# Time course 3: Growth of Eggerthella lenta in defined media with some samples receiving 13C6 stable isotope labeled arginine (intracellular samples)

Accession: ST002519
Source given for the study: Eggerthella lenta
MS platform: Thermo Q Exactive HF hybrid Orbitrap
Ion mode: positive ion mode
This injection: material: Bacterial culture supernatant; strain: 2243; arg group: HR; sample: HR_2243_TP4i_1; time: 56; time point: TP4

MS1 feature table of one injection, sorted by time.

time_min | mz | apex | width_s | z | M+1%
8.77 | 180.4332 | 1.4e5 | 3 | - | -
8.77 | 181.4305 | 1.2e5 | 4 | - | -
8.77 | 103.0769 | 1.2e5 | 4 | - | -
8.77 | 181.8108 | 1.2e5 | 4 | - | -
8.77 | 133.0974 | 1.1e5 | 3 | - | -
8.77 | 90.5575 | 9.1e4 | 5 | - | -
8.77 | 76.0946 | 7.5e4 | 4 | - | -
8.77 | 137.1108 | 7.3e4 | 4 | - | -
8.77 | 164.5003 | 7.3e4 | 3 | - | -
8.77 | 78.0422 | 6.4e4 | 7 | - | -
8.77 | 90.8099 | 4.6e4 | 4 | - | -
8.77 | 142.0978 | 4.5e4 | 18 | - | -
8.77 | 157.0198 | 4.4e4 | 7 | - | -
8.78 | 182.8149 | 2.2e5 | 3 | - | -
8.78 | 181.4352 | 2.1e5 | 3 | - | -
8.78 | 180.4377 | 1.9e5 | 3 | - | -
8.78 | 213.2131 | 1.8e5 | 13 | - | -
8.78 | 181.8059 | 1.8e5 | 3 | - | -
8.78 | 174.1279 | 7.4e4 | 114 | - | -
8.78 | 90.5591 | 6.2e4 | 5 | - | -
8.78 | 135.0951 | 6.0e4 | 4 | - | -
8.78 | 90.3083 | 5.0e4 | 4 | - | -
8.79 | 597.2696 | 9.7e4 | 8 | 1 | 46
8.79 | 170.0965 | 9.6e4 | 86 | - | -
8.79 | 89.0896 | 9.0e4 | 3 | - | -
8.79 | 60.0640 | 6.8e4 | 3 | - | -
8.79 | 218.1535 | 6.5e4 | 22 | - | -
8.79 | 214.2039 | 6.3e4 | 5 | - | -
8.79 | 158.0967 | 6.1e4 | 5 | - | -
8.79 | 116.0901 | 6.0e4 | 11 | - | -
8.81 | 72.0809 | 7.1e5 | 9 | - | -
8.81 | 92.0370 | 1.8e5 | 19 | - | -
8.81 | 130.1592 | 7.7e4 | 33 | - | -
8.81 | 128.0821 | 6.0e4 | 6 | - | -
8.81 | 180.1232 | 4.1e4 | 6 | - | -
8.82 | 88.0758 | 2.0e5 | 14 | - | -
8.82 | 258.1715 | 1.0e5 | 5 | - | -
8.82 | 215.1759 | 9.1e4 | 3 | - | -
8.82 | 596.2670 | 8.5e4 | 7 | - | -
8.82 | 159.1211 | 6.6e4 | 47 | - | -
8.82 | 382.2112 | 5.8e4 | 5 | - | -
8.82 | 195.1232 | 5.4e4 | 14 | - | -
8.82 | 618.2485 | 4.7e4 | 3 | - | -
8.83 | 383.2146 | 7.1e5 | 5 | - | -
8.83 | 219.0760 | 6.1e5 | 6 | - | -
8.83 | 198.1769 | 2.6e5 | 5 | - | -
8.83 | 202.0989 | 2.1e5 | 6 | - | -
8.83 | 196.1803 | 2.0e5 | 17 | - | -
8.83 | 379.2012 | 1.9e5 | 5 | 1 | 38
8.83 | 416.1551 | 1.7e5 | 9 | - | -
8.83 | 417.1586 | 9.5e4 | 5 | - | -
8.83 | 378.1978 | 8.2e4 | 5 | - | -
8.83 | 221.0746 | 7.6e4 | 2 | - | -
8.83 | 415.1510 | 7.1e4 | 7 | - | -
8.83 | 253.1738 | 6.3e4 | 5 | - | -
8.83 | 619.2526 | 5.6e4 | 4 | - | -
8.83 | 215.0623 | 4.1e4 | 2 | - | -
8.84 | 214.0336 | 3.8e5 | 11 | 1 | 13
8.84 | 199.0885 | 2.9e5 | 6 | - | -
8.84 | 205.1019 | 6.0e4 | 5 | - | -
8.85 | 198.0850 | 3.7e5 | 6 | - | -
8.85 | 208.1565 | 1.9e5 | 4 | - | -
8.85 | 150.0584 | 1.8e5 | 27 | - | -
8.85 | 118.0689 | 9.0e4 | 4 | - | -
8.85 | 276.0658 | 8.2e4 | 15 | - | -
8.85 | 406.2000 | 7.9e4 | 5 | - | -
8.85 | 217.0980 | 7.4e4 | 50 | - | -
8.85 | 139.9634 | 4.7e4 | 25 | - | -
8.85 | 133.0319 | 4.7e4 | 19 | - | -
8.85 | 407.2034 | 4.5e4 | 6 | - | -
8.86 | 175.1192 | 4.4e5 | 7 | - | -
8.86 | 214.1456 | 3.3e5 | 7 | - | -
8.86 | 438.1370 | 5.5e4 | 8 | - | -
8.86 | 405.1970 | 4.2e4 | 4 | - | -
8.88 | 95.0492 | 3.0e5 | 16 | - | -
8.88 | 225.0832 | 1.3e5 | 10 | - | -
8.88 | 61.0399 | 1.2e5 | 45 | - | -
8.88 | 135.0805 | 9.8e4 | 48 | - | -
8.88 | 192.1020 | 5.1e4 | 27 | - | -
8.88 | 304.0303 | 5.1e4 | 10 | - | -
8.88 | 214.2114 | 4.8e4 | 3 | - | -
8.89 | 105.0449 | 1.9e5 | 25 | - | -
8.89 | 277.0695 | 1.1e5 | 10 | - | -
8.89 | 215.1042 | 9.9e4 | 7 | - | -
8.89 | 198.1952 | 6.4e4 | 6 | - | -
8.89 | 196.1521 | 6.0e4 | 11 | - | -
8.89 | 157.1337 | 4.8e4 | 18 | - | -
8.90 | 214.1495 | 2.8e5 | 6 | - | -
8.90 | 226.0871 | 1.5e5 | 10 | - | -
8.91 | 210.1742 | 3.5e5 | 3 | - | -
8.91 | 60.0446 | 3.2e5 | 8 | - | -
8.91 | 197.1682 | 8.8e4 | 5 | - | -
8.91 | 214.1191 | 8.3e4 | 5 | - | -
8.91 | 212.1748 | 8.0e4 | 5 | - | -
8.91 | 132.1073 | 5.2e4 | 5 | - | -
8.91 | 303.0269 | 4.7e4 | 10 | - | -
8.91 | 260.1512 | 4.6e4 | 19 | - | -
8.91 | 214.0377 | 4.1e4 | 5 | - | -
8.92 | 203.1502 | 3.0e5 | 3 | - | -
8.92 | 214.0295 | 2.9e5 | 5 | - | -
